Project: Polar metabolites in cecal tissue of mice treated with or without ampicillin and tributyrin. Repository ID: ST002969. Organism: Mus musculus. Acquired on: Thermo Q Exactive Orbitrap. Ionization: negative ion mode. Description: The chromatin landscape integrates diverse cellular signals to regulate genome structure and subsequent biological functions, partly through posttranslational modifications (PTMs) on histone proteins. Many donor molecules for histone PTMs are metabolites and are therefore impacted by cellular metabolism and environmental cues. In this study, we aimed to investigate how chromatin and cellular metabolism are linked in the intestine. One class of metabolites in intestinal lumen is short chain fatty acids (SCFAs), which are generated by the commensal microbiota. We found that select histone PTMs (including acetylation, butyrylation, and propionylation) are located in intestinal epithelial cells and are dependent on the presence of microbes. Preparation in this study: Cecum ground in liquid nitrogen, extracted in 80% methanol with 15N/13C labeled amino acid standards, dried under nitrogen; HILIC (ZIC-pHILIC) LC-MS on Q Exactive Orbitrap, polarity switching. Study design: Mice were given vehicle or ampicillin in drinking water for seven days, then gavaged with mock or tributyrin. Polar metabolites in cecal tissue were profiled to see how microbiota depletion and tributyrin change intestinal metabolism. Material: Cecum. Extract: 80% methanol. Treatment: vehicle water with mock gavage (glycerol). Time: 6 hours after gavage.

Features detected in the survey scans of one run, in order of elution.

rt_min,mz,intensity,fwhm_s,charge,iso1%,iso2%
2.81,187.098,2.7e5,13,1,12,-
2.81,169.087,1.4e5,11,-,-,-
2.81,146.025,6.8e4,11,-,-,-
2.81,287.223,6.2e4,11,-,-,-
2.81,98.036,6.0e4,25,-,-,-
2.81,351.218,5.7e4,14,-,-,-
2.81,278.107,5.2e4,7,-,-,-
2.81,238.109,3.0e4,23,-,-,-
2.81,528.273,2.9e5,9,1,30,-
2.81,781.504,2.7e5,11,1,65,-
2.81,783.520,1.8e5,11,-,-,-
2.81,781.568,1.6e5,14,1,54,-
2.81,840.538,1.3e5,14,-,-,-
2.81,485.291,1.2e5,14,1,52,-
2.81,471.348,8.1e4,9,-,-,-
2.81,610.372,8.0e4,7,-,-,-
2.81,650.441,7.7e4,9,-,-,-
2.84,164.021,2.9e5,7,-,-,-
2.84,141.092,2.5e5,7,-,-,-
2.84,145.052,2.4e5,5,-,-,-
2.84,258.117,2.0e5,9,-,-,-
2.84,185.118,1.1e5,13,-,-,-
2.84,236.097,1.0e5,5,-,-,-
2.84,177.092,8.4e4,7,-,-,-
2.84,202.091,7.1e4,7,-,-,-
2.84,270.207,6.7e4,7,-,-,-
2.84,153.092,5.9e4,9,-,-,-
2.84,315.127,5.7e4,7,-,-,-
2.84,262.124,4.8e4,9,-,-,-
2.84,353.233,4.6e4,16,-,-,-
2.84,197.118,4.3e4,9,-,-,-
2.84,331.249,3.6e4,7,-,-,-
2.84,210.114,3.3e4,7,-,-,-
2.84,272.096,2.9e4,11,-,-,-
2.84,512.269,2.9e5,9,-,-,-
2.84,594.377,2.8e5,9,1,42,-
2.84,582.376,2.6e5,9,-,-,-
2.84,592.362,2.6e5,9,1,52,-
2.84,629.333,2.4e5,11,1,65,-
2.84,645.365,2.1e5,7,1,54,-
